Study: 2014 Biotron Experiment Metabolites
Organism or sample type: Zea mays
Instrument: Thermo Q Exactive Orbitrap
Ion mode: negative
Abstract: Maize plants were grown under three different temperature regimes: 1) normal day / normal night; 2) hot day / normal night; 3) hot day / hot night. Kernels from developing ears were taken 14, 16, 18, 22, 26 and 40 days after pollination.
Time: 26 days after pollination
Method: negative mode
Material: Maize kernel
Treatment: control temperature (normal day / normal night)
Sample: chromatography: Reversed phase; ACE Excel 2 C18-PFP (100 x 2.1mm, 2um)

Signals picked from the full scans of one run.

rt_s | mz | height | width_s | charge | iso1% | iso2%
45 | 421.8699 | 8.5e4 | 2 | - | - | -
45 | 202.8921 | 8.0e4 | 2 | - | - | -
45 | 292.8197 | 7.7e4 | 1 | - | - | -
45 | 298.8532 | 7.1e4 | 2 | - | - | -
45 | 376.7806 | 6.6e4 | 1 | - | - | -
45 | 434.9015 | 6.6e4 | 1 | - | - | -
45 | 270.8795 | 6.5e4 | 1 | - | - | -
45 | 341.0273 | 6.3e4 | 2 | - | - | -
45 | 339.9453 | 5.6e4 | 2 | - | - | -
45 | 254.9677 | 5.4e4 | 2 | - | - | -
45 | 466.8900 | 5.1e4 | 1 | - | - | -
45 | 562.8786 | 5.1e4 | 1 | - | - | -
45 | 352.8717 | 4.5e4 | 3 | - | - | -
45 | 204.8892 | 4.5e4 | 1 | - | - | -
45 | 257.0657 | 3.5e5 | 2 | - | - | -
45 | 199.0333 | 2.9e5 | 2 | - | - | -
45 | 177.9677 | 2.7e5 | 2 | - | - | -
45 | 337.9086 | 2.4e5 | 2 | - | - | -
45 | 254.8634 | 1.7e5 | 2 | - | - | -
45 | 102.9564 | 1.6e5 | 2 | - | - | -
45 | 323.9291 | 1.4e5 | 2 | - | - | -
45 | 350.9404 | 1.1e5 | 2 | - | - | -
45 | 255.9455 | 1.0e5 | 2 | - | - | -
45 | 321.9345 | 9.4e4 | 2 | - | - | -
45 | 162.9204 | 8.4e4 | 4 | - | - | -
45 | 473.8413 | 7.8e4 | 1 | - | - | -
45 | 231.9864 | 7.7e4 | 1 | - | - | -
45 | 255.9842 | 7.3e4 | 1 | - | - | -
45 | 390.7957 | 6.6e4 | 3 | - | - | -
45 | 161.9938 | 6.6e4 | 2 | - | - | -
45 | 375.9010 | 6.6e4 | 1 | - | - | -
45 | 256.8607 | 6.5e4 | 1 | - | - | -
45 | 289.9947 | 6.3e4 | 2 | - | - | -
45 | 340.8222 | 6.3e4 | 1 | - | - | -
45 | 104.9537 | 5.1e4 | 1 | - | - | -
45 | 74.0241 | 3.3e5 | 2 | - | - | -
45 | 288.0603 | 2.9e5 | 2 | - | - | -
45 | 274.0445 | 2.9e5 | 1 | - | - | -
45 | 275.0283 | 2.8e5 | 2 | - | - | -
45 | 243.9183 | 1.9e5 | 2 | - | - | -
45 | 204.9783 | 1.8e5 | 2 | - | - | -
45 | 234.9000 | 1.7e5 | 4 | - | - | -
45 | 214.8917 | 1.6e5 | 4 | - | - | -
45 | 389.8797 | 1.6e5 | 2 | - | - | -
45 | 155.0590 | 1.3e5 | 1 | - | - | -
45 | 402.9116 | 1.2e5 | 1 | - | - | -
45 | 168.0775 | 1.1e5 | 1 | - | - | -
45 | 178.0720 | 1.0e5 | 2 | - | - | -
45 | 223.9939 | 9.2e4 | 2 | - | - | -
45 | 307.9162 | 8.9e4 | 2 | - | - | -
45 | 252.0391 | 8.1e4 | 2 | - | - | -
45 | 169.9857 | 7.9e4 | 2 | - | - | -
45 | 251.0049 | 7.4e4 | 1 | - | - | -
45 | 206.9758 | 7.1e4 | 1 | - | - | -
45 | 448.9175 | 6.6e4 | 2 | - | - | -
45 | 241.9660 | 6.1e4 | 1 | - | - | -
45 | 156.9251 | 6.1e4 | 4 | - | - | -
45 | 468.8880 | 6.0e4 | 2 | - | - | -
45 | 210.9496 | 5.9e4 | 2 | - | - | -
45 | 327.8798 | 5.7e4 | 2 | - | - | -
45 | 72.0083 | 5.4e4 | 2 | - | - | -
45 | 238.0929 | 5.3e4 | 2 | - | - | -
45 | 444.7658 | 4.9e4 | 2 | - | - | -
45 | 198.0170 | 4.4e4 | 3 | - | - | -
45 | 366.9542 | 4.3e4 | 2 | - | - | -
45 | 109.0404 | 3.4e4 | 2 | - | - | -
46 | 132.9461 | 4.2e5 | 3 | - | - | -
46 | 311.1094 | 4.1e5 | 2 | - | - | -
46 | 172.8991 | 3.8e5 | 3 | - | - | -
46 | 142.9749 | 3.6e5 | 4 | - | - | -
46 | 430.0152 | 2.5e5 | 3 | - | - | -
46 | 202.0120 | 2.4e5 | 3 | - | - | -
46 | 237.9731 | 2.3e5 | 3 | - | - | -
46 | 336.1406 | 2.3e5 | 1 | - | - | -
46 | 289.9443 | 2.1e5 | 2 | - | - | -
46 | 148.0614 | 2.1e5 | 2 | - | - | -
46 | 312.9838 | 2.0e5 | 3 | - | - | -
46 | 302.0391 | 2.0e5 | 2 | - | - | -
46 | 441.8523 | 1.9e5 | 2 | - | - | -
46 | 108.0122 | 1.7e5 | 2 | - | - | -
46 | 309.0367 | 1.7e5 | 3 | - | - | -
46 | 140.0117 | 1.6e5 | 4 | - | - | -
46 | 108.9018 | 1.5e5 | 2 | - | - | -
46 | 306.8344 | 1.5e5 | 3 | - | - | -
46 | 134.9432 | 1.5e5 | 2 | - | - | -
46 | 407.0142 | 1.4e5 | 2 | - | - | -
46 | 341.8950 | 1.4e5 | 2 | - | - | -
46 | 98.9735 | 1.3e5 | 3 | - | - | -
46 | 504.7687 | 1.2e5 | 3 | - | - | -
46 | 209.0809 | 1.2e5 | 2 | - | - | -
46 | 379.8513 | 1.2e5 | 1 | - | - | -
46 | 161.0567 | 1.1e5 | 2 | - | - | -
46 | 308.8318 | 1.1e5 | 2 | - | - | -
46 | 405.8939 | 9.9e4 | 2 | - | - | -
46 | 396.9442 | 9.7e4 | 2 | - | - | -
46 | 387.1143 | 9.6e4 | 3 | - | - | -
46 | 110.8988 | 9.4e4 | 2 | - | - | -
46 | 519.0513 | 9.2e4 | 3 | - | - | -
46 | 437.9723 | 8.7e4 | 2 | - | - | -
46 | 467.9723 | 8.5e4 | 1 | - | - | -
46 | 360.8530 | 7.9e4 | 2 | - | - | -
46 | 442.7672 | 7.6e4 | 2 | - | - | -
46 | 245.9159 | 7.5e4 | 2 | - | - | -
46 | 476.9116 | 7.5e4 | 2 | - | - | -
46 | 425.8778 | 7.3e4 | 2 | - | - | -
46 | 334.9517 | 6.7e4 | 2 | - | - | -
46 | 477.8280 | 6.7e4 | 1 | - | - | -
46 | 565.9464 | 6.5e4 | 2 | - | - | -
46 | 369.0570 | 6.1e4 | 2 | - | - | -
46 | 412.9210 | 5.9e4 | 3 | - | - | -
46 | 227.9446 | 5.8e4 | 1 | - | - | -
46 | 198.9178 | 5.6e4 | 3 | - | - | -
46 | 322.8972 | 5.4e4 | 4 | - | - | -
46 | 365.9398 | 3.9e5 | 2 | - | - | -
46 | 271.0814 | 3.6e5 | 2 | 1 | 25 | -
46 | 224.9206 | 3.3e5 | 6 | - | - | -
46 | 364.9557 | 3.1e5 | 3 | - | - | -
46 | 200.0175 | 2.4e5 | 3 | - | - | -
46 | 71.0131 | 2.3e5 | 1 | - | - | -
46 | 492.9314 | 2.3e5 | 4 | - | - | -
46 | 214.0485 | 2.2e5 | 3 | - | - | -
46 | 332.9543 | 2.0e5 | 2 | - | - | -
46 | 340.9794 | 1.9e5 | 2 | - | - | -
46 | 530.8870 | 1.8e5 | 3 | - | - | -
46 | 222.9412 | 1.7e5 | 3 | - | - | -
46 | 539.8280 | 1.7e5 | 2 | - | - | -
46 | 438.9565 | 1.6e5 | 2 | - | - | -
46 | 315.0715 | 1.4e5 | 2 | - | - | -
46 | 80.9742 | 1.1e5 | 2 | - | - | -
46 | 306.9386 | 9.3e4 | 4 | - | - | -
46 | 386.9732 | 8.4e4 | 3 | - | - | -
46 | 331.0871 | 8.1e4 | 4 | - | - | -
46 | 271.1029 | 7.3e4 | 2 | - | - | -
46 | 234.9063 | 6.8e4 | 2 | - | - | -
46 | 162.0408 | 3.6e5 | 3 | - | - | -
46 | 295.0636 | 3.3e5 | 3 | - | - | -
46 | 275.0538 | 3.2e5 | 3 | - | - | -
46 | 287.0489 | 3.1e5 | 2 | - | - | -
46 | 220.9912 | 2.8e5 | 2 | - | - | -
46 | 289.0326 | 2.1e5 | 4 | - | - | -
46 | 354.9272 | 1.9e5 | 2 | - | - | -
46 | 387.9211 | 1.7e5 | 3 | - | - | -
46 | 189.9888 | 1.7e5 | 2 | - | - | -
46 | 392.0592 | 1.7e5 | 2 | - | - | -
46 | 428.8559 | 1.6e5 | 3 | - | - | -
46 | 292.9230 | 1.6e5 | 2 | - | - | -
46 | 307.0610 | 1.3e5 | 2 | - | - | -
46 | 628.8632 | 1.3e5 | 1 | - | - | -
46 | 282.9622 | 1.1e5 | 2 | - | - | -
46 | 349.0170 | 1.1e5 | 2 | - | - | -
46 | 183.0353 | 1.1e5 | 2 | - | - | -
46 | 304.0436 | 1.0e5 | 2 | - | - | -
46 | 277.0503 | 9.7e4 | 2 | - | - | -
46 | 134.8652 | 9.6e4 | 2 | - | - | -
46 | 364.9448 | 5.3e4 | 2 | - | - | -
47 | 416.9276 | 3.4e5 | 2 | - | - | -
47 | 357.0698 | 2.9e5 | 3 | - | - | -
47 | 354.0112 | 2.6e5 | 3 | - | - | -
47 | 275.0172 | 2.4e5 | 3 | - | - | -
47 | 374.1301 | 2.3e5 | 3 | - | - | -
47 | 154.9281 | 1.9e5 | 3 | - | - | -
47 | 207.9594 | 1.9e5 | 2 | - | - | -
47 | 415.1561 | 1.8e5 | 2 | - | - | -
47 | 465.0193 | 1.6e5 | 2 | - | - | -
47 | 320.9183 | 1.6e5 | 2 | - | - | -
47 | 261.0379 | 1.5e5 | 3 | - | - | -
47 | 124.0073 | 1.5e5 | 2 | - | - | -
47 | 443.0470 | 1.4e5 | 2 | - | - | -
47 | 244.0073 | 1.2e5 | 3 | - | - | -
47 | 602.7416 | 1.1e5 | 2 | - | - | -
47 | 344.1185 | 9.4e4 | 2 | - | - | -
47 | 103.0034 | 8.3e4 | 5 | - | - | -
47 | 247.0589 | 3.8e5 | 2 | - | - | -
47 | 402.1246 | 3.4e5 | 3 | - | - | -
47 | 466.8127 | 2.3e5 | 3 | - | - | -
47 | 352.8611 | 2.3e5 | 3 | - | - | -
47 | 455.0466 | 2.0e5 | 3 | - | - | -
47 | 208.9619 | 2.0e5 | 3 | - | - | -
47 | 268.9834 | 1.8e5 | 2 | - | - | -
47 | 246.9178 | 1.8e5 | 3 | - | - | -
47 | 314.9054 | 1.7e5 | 3 | - | - | -
47 | 378.9805 | 1.7e5 | 4 | - | - | -
47 | 387.1615 | 1.7e5 | 2 | - | - | -
47 | 413.0481 | 1.6e5 | 2 | - | - | -
47 | 290.0910 | 1.5e5 | 3 | - | - | -
47 | 168.9906 | 1.3e5 | 3 | - | - | -
47 | 257.0541 | 1.2e5 | 1 | - | - | -
47 | 249.0557 | 1.2e5 | 1 | - | - | -
47 | 372.1138 | 1.1e5 | 2 | - | - | -
47 | 311.0382 | 1.1e5 | 3 | - | - | -
47 | 352.9806 | 9.4e4 | 1 | - | - | -
47 | 358.8736 | 6.2e4 | 3 | - | - | -
47 | 289.0439 | 4.4e4 | 5 | - | - | -
47 | 312.0930 | 3.5e5 | 4 | - | - | -
47 | 291.1305 | 2.9e5 | 2 | - | - | -
47 | 417.0909 | 2.8e5 | 2 | - | - | -
47 | 333.0593 | 2.7e5 | 6 | - | - | -
47 | 431.1572 | 2.3e5 | 2 | - | - | -
47 | 203.0204 | 2.3e5 | 2 | - | - | -
47 | 363.0098 | 2.2e5 | 2 | - | - | -
